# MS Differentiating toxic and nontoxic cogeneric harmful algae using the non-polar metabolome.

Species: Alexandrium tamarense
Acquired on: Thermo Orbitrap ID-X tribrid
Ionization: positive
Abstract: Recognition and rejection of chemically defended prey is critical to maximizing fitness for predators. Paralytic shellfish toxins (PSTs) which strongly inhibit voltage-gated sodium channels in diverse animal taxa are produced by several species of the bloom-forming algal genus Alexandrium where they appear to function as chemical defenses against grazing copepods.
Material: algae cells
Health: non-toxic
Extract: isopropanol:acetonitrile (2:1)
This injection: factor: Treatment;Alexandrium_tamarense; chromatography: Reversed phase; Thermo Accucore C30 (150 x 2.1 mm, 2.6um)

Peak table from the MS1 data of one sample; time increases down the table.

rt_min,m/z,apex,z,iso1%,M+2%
7.50,738.661,7.4e5,1,51,-
7.50,1106.838,5.8e5,1,69,-
7.50,819.648,5.7e5,-,-,-
7.50,941.800,5.1e5,-,-,-
7.50,899.789,4.3e5,-,-,-
7.50,1599.131,3.9e5,-,-,-
7.51,1020.802,1.5e6,1,71,27
7.51,764.677,1.3e6,1,50,-
7.51,717.561,6.8e5,1,51,-
7.52,734.587,1.8e6,-,-,-
7.52,1591.175,8.3e5,1,124,64
7.52,802.692,8.0e5,1,67,-
7.53,894.755,2.7e6,1,79,-
7.53,897.694,1.3e6,-,-,-
7.53,887.653,6.6e5,1,60,-
7.53,923.854,6.6e5,1,58,-
7.53,910.750,6.0e5,1,58,-
7.53,937.870,5.0e5,1,88,-
7.53,1720.368,4.9e5,1,112,-
7.53,361.222,4.4e5,-,-,-
7.53,908.771,3.9e5,-,-,-
7.53,909.774,3.7e5,-,-,-
7.54,479.392,1.5e6,-,-,-
7.54,963.821,1.3e6,-,-,-
7.54,836.749,1.1e6,1,55,-
7.54,1716.416,8.3e5,-,-,-
7.54,922.786,8.0e5,1,68,-
7.54,937.669,6.7e5,1,58,37
7.54,1791.443,4.4e5,1,148,81
7.54,1848.422,3.7e5,-,-,-
7.54,989.682,3.3e5,-,-,-
7.55,864.766,1.8e6,1,55,-
7.55,1765.429,1.0e6,1,101,-
7.55,1444.062,7.9e5,1,104,42
7.55,1770.384,5.8e5,1,144,81
7.55,890.781,5.4e5,1,35,-
7.56,928.739,2.7e6,1,68,20
7.56,945.774,1.4e6,-,-,-
7.56,1470.077,1.1e6,1,89,49
7.56,980.770,9.7e5,1,60,-
7.56,934.844,7.0e5,1,67,-
7.56,1291.407,6.3e5,1,99,67
7.56,972.802,5.5e5,-,-,-
7.56,1815.444,4.9e5,1,152,-
7.56,1842.463,3.8e5,1,83,-
7.56,948.859,3.8e5,1,68,-
7.56,1658.161,3.8e5,1,118,68
7.56,1768.439,3.6e5,-,-,-
7.57,819.727,2.0e6,1,35,-
7.57,1451.403,1.3e6,1,116,-
7.57,1639.381,9.6e5,1,113,67
7.57,1694.353,9.0e5,1,103,55
7.57,848.734,8.6e5,1,41,-
7.57,1290.405,4.7e5,-,-,-
7.57,900.797,4.5e5,-,-,-
7.57,1475.200,3.5e5,1,104,-
7.57,1495.472,3.5e5,1,103,-
7.57,1465.418,3.4e5,1,113,94
7.58,1563.351,1.6e6,1,99,70
7.58,1094.817,1.5e6,1,82,31
7.58,1689.397,1.3e6,1,105,66
7.58,846.755,1.1e6,1,44,-
7.58,1568.306,8.1e5,1,121,69
7.58,1501.216,8.0e5,1,99,44
7.58,1644.336,6.5e5,1,122,-
7.58,832.739,6.1e5,1,51,-
7.58,811.622,5.7e5,1,61,-
7.58,863.635,3.7e5,-,-,-
7.58,1044.802,3.6e5,1,56,-
7.58,448.327,3.6e5,-,-,-
7.58,750.676,3.4e5,-,-,-
7.58,1595.007,3.3e5,1,121,-
7.58,904.739,1.7e6,1,72,22
7.58,1618.321,1.3e6,1,89,63
7.58,1605.190,7.4e5,1,96,71
7.58,944.772,7.2e5,-,-,-
7.58,1739.413,6.0e5,1,106,83
7.58,1592.306,5.3e5,1,57,73
7.58,1714.400,3.6e5,-,-,-
7.59,898.786,2.1e6,1,56,-
7.59,819.648,1.8e6,1,59,18
7.59,1613.366,1.7e6,1,117,89
7.59,1663.381,9.3e5,1,151,-
7.59,898.750,7.3e5,1,57,-
7.59,1587.351,5.8e5,1,105,-
7.59,896.771,5.3e5,-,-,-
7.59,897.774,4.9e5,-,-,-
7.59,829.712,4.8e5,-,-,-
7.59,495.441,4.7e5,-,-,-
7.59,861.637,4.6e5,-,-,-
7.59,1637.367,4.5e5,1,101,-
7.59,545.456,4.0e5,1,53,-
7.59,752.677,3.2e5,-,-,-
7.60,868.739,2.6e6,1,78,14
7.60,1668.337,5.6e5,1,114,107
7.60,1433.153,4.5e5,1,95,50
7.60,882.755,3.6e5,-,-,-
7.61,954.755,1.2e6,1,94,-
7.61,1621.337,5.6e5,-,-,-
7.61,726.661,5.3e5,1,57,-
